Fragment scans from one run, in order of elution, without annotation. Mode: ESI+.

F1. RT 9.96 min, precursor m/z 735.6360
mz_array = [439.3616,140.1110,185.1327,116.0741,352.2927,457.3705,203.1451,735.6369,593.5277,421.3495,594.5305,308.3085,167.1237,109.1019,95.0913,353.2873,458.3797,186.1416,440.3661,88.0751,114.0566,139.1270,70.0670,608.2474,229.1199,130.0927,135.1121,193.1487,309.3000,121.1038,117.0778,83.0889,141.1179,404.3451,151.1512,403.3282];
intensity_array = [100,98,94,80,74,50,45,43,26,26,25,20,19,18,17,17,16,15,15,15,13,12,12,12,12,9,9,9,9,8,8,8,8,8,7,7];

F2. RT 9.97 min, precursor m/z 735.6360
mz_array = [185.1349,439.3630,140.1115,352.2905,116.0754,457.3681,440.3659,203.1461,735.6313,593.5251,421.3509,186.1424,353.2967,458.3705,239.2406,139.1236,229.1133,167.1264,121.1030,141.1161,109.1037,135.1238,339.2953,204.1546,70.0676,93.0725,594.5291,81.0741,378.9059,265.2625,95.0876,574.3475,107.0867,254.2505,123.1190,237.2244];
intensity_array = [100,89,84,59,54,39,38,36,31,24,24,13,11,11,10,10,9,9,8,8,8,7,7,6,6,6,6,6,6,5,5,5,5,5,5,4];

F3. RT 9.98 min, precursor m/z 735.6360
mz_array = [140.1112,185.1329,439.3626,116.0742,352.2922,457.3705,203.1462,735.6451,593.5256,440.3698,168.1033,339.2983,594.5408,121.1041,135.1211,186.1360,109.1041,404.3403,130.0885,88.0778,329.2783,354.2883,141.1104,422.3578,95.0911,123.1199,340.2993,265.2622,353.2920,114.0570,142.1114,308.2997,97.1049,437.1184,174.0613,97.0924];
intensity_array = [100,93,73,64,52,39,28,26,24,23,12,12,12,11,9,9,9,9,8,8,8,8,7,7,7,7,7,6,6,6,6,6,6,6,5,5];

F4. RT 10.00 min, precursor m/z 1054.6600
mz_array = [352.2567,370.2637,483.3534,227.1809,703.4175,346.1467,465.3409,86.0999,459.2354,245.1381,217.1416,441.2784,199.1853,342.2090,229.1260,596.4213,328.1924,201.1298,183.1158,353.2590,263.1477,371.2677,413.2290,360.1720,324.2530,240.2359,247.0800,441.2296,484.3557,572.3326,590.3251,342.2670,466.3438,447.3285,614.3943,104.0566];
intensity_array = [100,76,54,45,38,37,31,31,30,28,27,26,24,22,21,20,19,19,18,18,17,17,16,16,15,15,14,13,13,12,12,12,12,11,11,11];

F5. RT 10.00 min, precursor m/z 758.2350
mz_array = [281.0585,341.0264,221.0894,147.0701,149.0495,282.0593,326.9732,267.0082,342.0269,207.0382,283.0541,355.0766,415.0466,73.0496,324.9930,343.0268,327.9746,268.9791,400.9980,299.0641,148.0672,222.0932,429.0983,225.0479,328.9708,223.0872,209.0150,265.0307,416.0455,268.0090,325.9879];
intensity_array = [100,39,34,31,22,18,17,11,11,11,10,9,8,8,8,7,7,5,5,4,4,4,4,3,3,3,3,3,3,2,2];

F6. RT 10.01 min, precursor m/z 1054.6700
mz_array = [352.2564,370.2671,483.3520,459.2380,245.1368,465.3418,346.1516,86.0994,217.1428,703.4194,328.1938,227.1822,441.2801,229.1248,199.1875,201.1276,342.2092,572.3216,169.1368,104.0567,240.2396,353.2578,371.3312,484.3550,371.2706,360.1656,130.0546,183.1188,437.3439,263.1483,596.4412,324.2587,203.1284,245.1931,466.3490,360.2161];
intensity_array = [100,92,72,70,66,51,51,44,43,40,33,29,27,26,26,25,24,22,21,21,19,19,17,17,16,16,15,15,13,13,12,12,12,12,11,11];

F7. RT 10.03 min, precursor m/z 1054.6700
mz_array = [352.2550,483.3526,370.2668,459.2350,465.3401,245.1383,703.4174,217.1433,346.1516,328.1941,201.1294,227.1805,342.2075,229.1260,704.4244,441.2829,199.1861,169.1379,245.1921,572.3215,596.4340,455.3566,219.0850,597.4293,240.2347,614.3967,484.3543,360.1683,353.2608,263.1495,395.2722,371.3315,473.2531,460.2366,615.3871,419.3299];
intensity_array = [100,62,61,51,50,44,38,37,35,28,23,21,20,20,20,19,19,18,16,15,14,13,13,13,13,13,12,12,11,11,11,10,10,10,10,10];

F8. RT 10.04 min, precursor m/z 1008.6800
mz_array = [328.1933,213.1647,338.2403,356.2481,437.3083,201.1298,86.1004,185.1720,455.3185,229.1260,441.2780,427.2649,245.1934,469.3346,671.4461,568.4036,342.2096,227.1814,199.1857,381.2588,283.1734,255.1779,348.2001,352.2596,550.3993,200.1532,649.4814,84.0479,130.0555,395.2660,285.1554,459.2929,357.2584,554.3677,540.3560,132.1061];
intensity_array = [100,77,77,64,60,55,48,45,42,39,37,36,33,32,31,24,23,23,21,18,16,15,14,14,13,13,13,13,12,12,11,11,11,11,10,10];

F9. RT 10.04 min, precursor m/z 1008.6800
mz_array = [328.1967,213.1652,338.2428,86.1007,356.2486,201.1291,229.1249,437.3104,455.3238,427.2704,441.2829,185.1716,572.3736,199.1846,671.4468,269.1944,568.4052,245.1925,395.2823,339.2432,469.3377,282.1848,342.2112,324.2280,569.4126,342.2371,312.2419,357.2532,554.4077,381.2630,183.1175,550.3867,600.3890,297.1858,130.0504,360.2243];
intensity_array = [100,95,90,89,79,69,54,53,51,50,41,40,38,35,33,32,29,29,26,26,23,23,22,22,20,20,20,20,20,19,18,18,18,18,17,17];

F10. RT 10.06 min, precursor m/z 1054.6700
mz_array = [352.2561,370.2647,459.2390,483.3523,465.3420,703.4232,217.1423,346.1512,245.1375,86.0985,201.1296,342.2075,229.1273,360.1641,413.2273,353.2617,245.1937,328.1910,227.1836,460.2437,215.1058,104.0562,485.2939,441.2209,484.3490,199.1853,169.1400,324.2601,243.1334,360.2212,466.3528,614.3878,596.3887,441.2803,132.1037,183.1165];
intensity_array = [100,86,53,49,49,41,41,41,40,36,32,32,25,22,21,20,18,18,18,17,16,16,16,15,15,14,14,14,13,13,12,12,11,11,10,10];

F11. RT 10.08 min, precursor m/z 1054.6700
mz_array = [352.2562,703.4178,459.2351,370.2688,227.1851,245.1400,483.3508,217.1441,346.1512,86.0994,245.1901,465.3379,328.1962,104.0581,441.2783,342.2080,201.1311,460.2413,199.1862,169.1370,572.3132,229.1234,353.2596,240.2364,590.3288,130.0549,84.0459,596.4467,431.2412,466.3426,231.1190,484.3532,943.5832,243.1341,437.3420,324.2560];
intensity_array = [100,60,53,48,47,45,43,37,36,33,33,33,31,30,23,23,20,20,19,18,18,18,17,17,16,16,15,15,15,14,14,14,14,13,12,11];

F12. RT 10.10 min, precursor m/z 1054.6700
mz_array = [352.2556,483.3543,370.2692,217.1431,245.1373,465.3390,459.2394,703.4280,346.1504,455.3502,227.1809,201.1325,466.3450,229.1242,342.2066,328.1855,240.2365,596.4384,360.1633,263.1493,413.2296,353.2617,86.1006,243.1422,441.2766,604.3685,544.3208,197.1329,219.0816,104.0557,199.1911,395.2759,527.3105,485.2915,360.2181,183.1213];
intensity_array = [100,100,79,71,70,69,61,58,49,44,42,41,37,35,30,27,27,24,22,22,21,20,20,20,19,19,18,18,17,17,17,17,17,16,16,15];

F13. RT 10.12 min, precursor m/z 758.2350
mz_array = [281.0582,341.0271,147.0704,326.9739,149.0499,221.0901,282.0576,207.0384,342.0264,355.0750,283.0530,267.0044,415.0525,222.0902,73.0516,148.0675,299.0697,324.9934,225.0497,343.0198,328.9735,209.0145,327.9835,612.2812,416.0461,359.0415];
intensity_array = [100,35,26,22,21,17,17,12,8,8,8,6,6,5,4,4,3,3,3,3,3,3,3,2,2,2];

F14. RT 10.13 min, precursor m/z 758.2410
mz_array = [281.0586,341.0267,147.0694,221.0897,282.0586,149.0498,326.9767,207.0386,267.0072,342.0229,283.0535,415.0475,222.0879,265.0258,355.0709,73.0496,327.9796,268.9853,324.9956,416.0393,225.0457,209.0114,299.0720,343.0215,357.0752,148.0727,400.9980,150.0477,342.9824,208.0398,356.0813,268.0045];
intensity_array = [100,41,29,26,19,17,17,15,13,9,8,7,6,5,5,5,5,4,4,4,4,4,4,4,3,3,2,2,2,2,2,2];

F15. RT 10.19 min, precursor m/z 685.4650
mz_array = [199.1878,227.1819,86.0994,201.1308,328.1969,229.1244,154.1642,185.1725,342.2085,215.1121,228.1828,441.2853,296.2013,395.2688,245.1914,202.1302,295.2494,185.1571,183.1239,267.2457,200.1859,326.2513,72.0861,87.1020,169.1003,253.2246,510.3443,229.1785,59.0275,187.1117,143.1222,325.1847,509.3592,210.1543,297.1906,346.2166];
intensity_array = [100,96,73,40,27,23,15,15,13,12,12,11,11,11,8,7,7,7,7,7,6,6,5,5,5,4,4,4,4,4,3,3,3,3,3,3];

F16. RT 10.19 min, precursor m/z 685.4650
mz_array = [199.1862,227.1821,201.1279,86.0995,328.1960,267.2465,185.1698,87.1044,245.1909,154.1635,183.1171,229.1269,200.1873,215.1123,296.2049,213.1636,441.2739,297.1996,253.2344,295.2450,296.2441,283.1790,202.1352,72.0854,186.1720,132.1064,342.2095,442.2754,281.2233,396.2492,228.1851,326.1750,326.2617,171.1922,187.1197,245.2255];
intensity_array = [100,86,65,53,39,13,12,12,12,12,11,11,10,9,8,8,7,6,6,6,6,5,5,5,5,4,4,4,4,4,4,3,3,3,3,3];

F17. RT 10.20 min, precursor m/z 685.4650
mz_array = [199.1857,86.0993,227.1826,201.1277,328.1985,185.1701,229.1252,183.1205,215.1094,441.2800,342.2082,214.1655,267.2504,202.1319,297.1983,228.1845,296.2018,395.2755,200.1853,155.1230,154.1677,254.2390,169.1049,72.0853,216.1063,213.1694,87.1042,427.3051,329.2047,442.2759,187.1168,253.2432,324.2041];
intensity_array = [100,51,49,32,17,17,13,11,10,9,8,7,6,5,5,5,5,5,5,4,4,4,3,3,3,3,2,2,2,2,2,2,2];

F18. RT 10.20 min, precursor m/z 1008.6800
mz_array = [342.2285,455.3172,328.1953,227.1807,324.2241,199.1853,441.2791,86.1001,437.3095,201.1274,568.4056,229.1246,685.4634,213.1633,245.1922,338.2401,185.1697,456.3236,296.2042,356.2525,343.2362,395.2732,550.3936,360.2185,396.2638,427.2663,329.1986,325.1772,343.3028,413.2874,314.2427,554.3675,442.2869,84.0483,438.3145,532.3892];
intensity_array = [100,68,63,52,52,50,45,43,38,36,32,31,26,24,21,18,17,16,16,14,14,13,12,12,11,10,9,8,8,8,8,8,8,8,8,8];

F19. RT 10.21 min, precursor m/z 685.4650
mz_array = [199.1868,86.1000,227.1822,201.1290,185.1687,328.1942,200.1896,213.1630,342.2095,215.1064,245.1924,229.1239,441.2877,183.1174,295.2467,297.1980,267.2515,72.0848,255.1756,343.2182,282.1917,253.2360,155.1219,685.4719,325.1834,296.2100,202.1356,395.2667,555.3742,230.1216,141.1087,87.1042,187.1159,329.1964,281.2305,154.1667];
intensity_array = [100,69,59,48,16,16,15,14,13,13,11,11,6,6,5,5,5,5,5,4,4,4,4,4,3,3,3,3,3,3,3,2,2,2,2,2];

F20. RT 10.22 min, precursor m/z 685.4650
mz_array = [199.1856,86.0994,227.1808,201.1287,328.1993,229.1227,200.1886,185.1721,342.2092,441.2773,213.1676,267.2479,245.1956,183.1182,509.3440,215.1081,230.1321,343.1951,395.2798,187.1189,330.1934,685.4589,253.2348,154.1638,281.2288,228.1932,169.1064,87.1026,300.6767,298.1910,202.1364,441.2994,72.0857,140.1472,239.1827,155.1231];
intensity_array = [100,72,67,64,30,19,17,16,15,14,12,11,11,11,10,8,7,7,7,7,6,6,6,5,5,5,4,4,4,4,3,3,3,3,3,3];

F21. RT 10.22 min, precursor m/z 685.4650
mz_array = [199.1877,201.1287,86.1000,227.1812,328.1974,229.1261,342.2111,225.1881,267.2441,213.1660,183.1136,185.1690,296.2014,228.1810,245.1842,215.1051,394.3164,154.1661,72.0834,295.2415,282.1907,314.3385,200.1782,230.1373,395.2854,253.2312,526.3724,455.2820,200.1955,423.2657,214.1744,231.1273,87.1007,441.2963,203.8100,341.2692];
intensity_array = [100,65,65,58,27,23,19,14,14,13,13,13,12,12,9,9,7,6,6,5,5,5,4,4,4,4,4,4,3,3,3,3,3,3,3,3];

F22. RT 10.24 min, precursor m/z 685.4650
mz_array = [199.1864,86.0995,227.1805,201.1293,328.1956,185.1718,229.1242,228.1870,200.1887,267.2522,215.1111,441.2784,213.1663,245.1904,253.2386,154.1637,295.2373,329.1970,296.2044,342.2094,297.1892,183.1235,171.1871,141.1063,209.1599,183.1053,370.1923,281.1327,314.2243,343.2126,169.1012,410.8577,216.1099,360.2143,416.2241,97.1039];
intensity_array = [100,94,67,48,36,25,20,19,18,11,11,9,9,8,8,8,7,7,7,6,5,5,4,4,4,4,4,4,4,3,3,3,3,3,3,3];

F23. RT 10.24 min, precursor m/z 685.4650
mz_array = [199.1854,86.0996,227.1820,201.1298,215.1059,229.1253,328.1952,154.1508,228.1852,185.1705,213.1680,267.2498,296.2039,295.2487,183.1187,245.1889,395.2735,186.1770,202.1366,246.2026,342.2195,200.1830,154.1676,132.1101,396.2690,212.0969,308.2360,72.0857,174.1336,325.1654,253.2387,294.2542,329.2030,297.1837,122.9995,184.1042];
intensity_array = [100,51,48,45,16,16,13,12,12,11,10,10,7,7,6,6,6,5,4,4,4,4,4,4,4,4,4,4,3,3,3,3,3,2,2,2];

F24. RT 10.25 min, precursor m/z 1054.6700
mz_array = [352.2561,370.2666,217.1428,245.1378,459.2364,328.1934,703.4214,201.1295,501.3097,229.1233,86.0997,360.1674,483.2974,344.2101,245.1947,614.3973,483.3538,342.2091,413.2305,460.2351,596.3875,353.2606,172.1202,473.2523,213.1667,240.2387,104.0539,283.1723,371.2628,360.2221,465.2899,130.0518,314.1631,484.3087,218.1443,342.2686];
intensity_array = [100,87,84,77,61,50,36,35,34,33,32,22,22,18,18,18,16,14,14,14,14,14,12,12,12,11,11,10,10,10,10,10,9,9,9,9];

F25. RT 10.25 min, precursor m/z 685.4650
mz_array = [199.1845,227.1818,86.1004,201.1296,328.1909,185.1691,296.2071,228.1846,342.2047,154.1691,213.1672,200.1860,267.2491,215.1066,183.1163,72.0854,229.1286,283.1646,202.1315,328.1590,413.2743,329.2003,214.1668,298.2150,455.2996,219.8774,441.3274,187.1179,245.1872,310.1971,95.0886,343.2148,87.1043,216.1136,441.2878,191.1276];
intensity_array = [100,86,67,57,29,27,17,16,15,14,14,13,12,10,10,9,9,8,7,7,7,6,6,5,5,5,5,5,5,5,5,5,4,4,4,4];

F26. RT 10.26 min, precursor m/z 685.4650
mz_array = [199.1847,227.1790,86.0996,201.1264,229.1251,328.1958,441.2788,213.1661,183.1165,200.1868,267.2475,245.1924,413.2831,527.3782,360.2258,215.1086,185.1720,296.2007,255.1733,199.1521,87.1029,441.3103,222.0035,342.2108,339.1765,402.1939,396.2696,395.2814,155.1263,280.0161,132.1060,199.2102,343.2151,228.1901,211.1301,500.0497];
intensity_array = [100,74,66,63,32,19,16,12,11,11,11,10,9,8,8,7,7,7,7,6,6,5,5,5,5,5,5,5,4,4,4,4,4,3,3,3];

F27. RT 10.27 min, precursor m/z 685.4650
mz_array = [199.1864,86.0996,201.1312,227.1820,343.2057,229.1226,267.2457,328.1945,253.2375,245.1942,296.2108,441.2784,183.1206,215.1070,342.2179,213.1647,169.1035,535.9235,314.2169,329.2043,253.1932,200.1860,202.1276,212.0931,155.1249,187.1066,396.2531,385.2533,238.1989,394.3429,227.1117,87.1016,293.2458,451.2317,668.9783,228.1870];
intensity_array = [100,84,64,49,23,21,17,17,16,15,13,13,12,12,11,9,9,8,7,6,6,6,6,6,6,5,5,5,5,5,4,4,4,4,4,4];

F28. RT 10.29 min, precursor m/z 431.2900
mz_array = [431.2867,287.1688,288.1746,229.1205,245.1229,91.0580,138.9938];
intensity_array = [100,41,4,2,2,2,1];

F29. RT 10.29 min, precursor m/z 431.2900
mz_array = [431.2874,287.1696,288.1742,91.0571,229.1290,245.1142,326.9678,289.1776,138.9863];
intensity_array = [100,31,3,3,2,2,2,1,1];

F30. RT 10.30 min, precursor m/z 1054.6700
mz_array = [352.2559,370.2657,245.1376,217.1426,459.2369,328.1948,703.4255,201.1306,483.3023,614.3962,245.1920,501.3098,86.1000,413.2305,229.1242,360.1708,704.4255,483.3537,104.0579,130.0541,344.2116,172.1187,342.2719,371.2664,342.2103,596.3848,353.2547,255.1776,325.1813,455.3571,568.4424,484.3098,360.2218,485.2950,201.0743,301.1669];
intensity_array = [100,96,68,63,50,48,32,32,28,27,24,23,22,21,21,18,16,16,14,14,14,14,14,13,12,12,12,11,11,10,10,9,9,9,9,9];

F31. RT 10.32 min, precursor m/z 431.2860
mz_array = [431.2863,287.1679,288.1728,91.0564,229.1235,242.1580];
intensity_array = [100,32,4,3,3,1];

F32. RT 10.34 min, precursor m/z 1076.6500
mz_array = [1076.6506,725.4047,963.5583,832.4628,760.4783,964.5663,612.3180,833.4628,850.4756,409.2312,481.2213,726.4170,689.4413,1004.6596,499.2410,851.4813];
intensity_array = [100,6,5,5,3,2,2,2,2,1,1,1,1,1,1,1];

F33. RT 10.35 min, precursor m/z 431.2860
mz_array = [431.2861,287.1714,288.1703,326.9666,91.0593,73.0491,149.0312,229.1279,250.0967,120.9832,126.0581,246.1273];
intensity_array = [100,43,6,3,2,1,1,1,1,1,1,1];

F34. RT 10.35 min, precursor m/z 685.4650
mz_array = [199.1867,201.1270,86.0990,227.1833,229.1257,228.1868,215.1110,267.2514,183.1165,295.2541,202.1337,329.1934,245.1888,169.1017,154.1671,441.2760,342.2179,200.1892,296.2102,187.1049,456.2890,185.1712,281.2325,201.1938,297.1848,328.1863,197.0392,213.1659,253.2330,328.2012,507.0789,268.2473,396.2587,166.0930,283.1733,598.8768];
intensity_array = [100,58,47,47,21,17,13,12,12,11,9,8,8,8,7,6,6,6,6,5,5,4,4,4,4,4,4,4,4,3,3,3,3,3,3,3];

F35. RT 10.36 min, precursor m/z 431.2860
mz_array = [431.2867,287.1681,288.1769,149.0263,91.0598,229.1317,229.1168,245.1161,252.0704,258.7196,289.1826,326.9815,286.0323,133.1009,233.0774,155.1641,367.2536,105.0431,239.8883,136.0672,275.0771,200.0887];
intensity_array = [100,30,7,4,2,2,1,1,1,1,1,1,1,1,1,1,1,1,1,1,1,1];

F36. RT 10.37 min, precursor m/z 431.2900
mz_array = [431.2874,287.1685,288.1696,149.0303,91.0583,286.0206,69.0732,229.1266,302.0332,289.1832,214.1578,172.0643,286.0429,247.1451,290.8124,258.0284,391.0941,245.1095,300.0436,286.0322,267.1014,105.0705,147.0730,284.1859,150.0347,92.0654,73.0500,137.0896,198.0288,224.1084,273.0378];
intensity_array = [100,40,10,7,7,4,3,2,2,2,2,2,2,2,1,1,1,1,1,1,1,1,1,1,1,1,1,1,1,1,1];

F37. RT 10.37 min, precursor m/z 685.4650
mz_array = [86.1001,199.1860,201.1288,227.1833,328.1946,229.1249,200.1947,395.2769,245.1943,228.1860,215.1081,342.2068,185.1707,296.2041,284.2215,295.2458,297.2057,281.2242,267.2518,455.2857,87.1027,213.1627,253.1894,140.1462,526.3613,253.2330,154.1557,132.1047,183.1159,301.1992,253.7754,154.1707,322.2560,138.0939,395.2483,268.2519];
intensity_array = [100,100,65,61,22,22,15,14,13,12,11,11,11,8,8,7,6,6,4,4,4,4,4,3,3,3,3,3,3,3,3,3,3,3,3,3];

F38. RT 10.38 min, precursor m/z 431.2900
mz_array = [431.2846,287.1699,149.0289,91.0576,274.0557,288.1777,224.0350,242.0846,266.0961,252.0669,300.0530,229.1315,138.9958,327.9948,230.0429,245.1146,150.0348,289.1692,242.0649,77.0401,276.0515,302.1008,100.1166,238.1108,267.0473,388.1449,92.0608,156.0198,172.0558,287.0291,289.0301,288.0367,360.0063,165.1205,240.0660,261.0197];
intensity_array = [100,33,14,6,5,5,5,4,4,3,3,3,3,3,2,2,2,2,2,2,2,2,2,1,1,1,1,1,1,1,1,1,1,1,1,1];

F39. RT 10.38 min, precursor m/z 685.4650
mz_array = [199.1861,86.1001,227.1813,201.1292,328.1935,215.1096,342.2078,229.1254,200.1901,228.1849,202.1299,413.2821,185.1733,183.1181,267.2502,441.2835,72.0876,295.2537,154.1642,213.1577,343.2146,245.1847,87.1024,199.0863,253.2318,138.0934,296.2405,140.1437,184.1068,166.0958,282.1809,132.1072,281.2318,136.0674,297.2080,395.2817];
intensity_array = [100,58,58,51,21,17,16,14,13,12,11,11,11,9,8,7,7,7,6,6,5,5,4,4,3,3,3,3,3,3,3,2,2,2,2,2];

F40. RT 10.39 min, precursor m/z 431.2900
mz_array = [431.2863,287.1681,149.0272,266.0844,288.1665,274.0681,91.0560,122.0654,198.0379,302.0632,286.0416,300.0374,229.1241,267.0887,250.0636,172.0593,238.0971,303.0615,224.0783,288.0214,287.0376,258.0293,301.0539,273.0272,283.0461,260.0374,323.0771,275.0329,391.1997,150.0276,290.0668,174.0582,289.1736,138.9951,166.0888,238.0574];
intensity_array = [100,23,20,13,7,6,6,5,5,4,4,4,3,3,3,3,3,3,3,3,3,2,2,2,2,2,2,2,2,2,2,2,2,2,2,2];

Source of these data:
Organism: Bacillus velezensis and Burkholderia glumae
Mass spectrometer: Xevo G2 Q-Tof
Preparation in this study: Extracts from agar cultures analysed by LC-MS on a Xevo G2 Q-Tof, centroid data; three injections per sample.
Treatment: co-culture with B. glumae
Setting: interaction zone
Dataset: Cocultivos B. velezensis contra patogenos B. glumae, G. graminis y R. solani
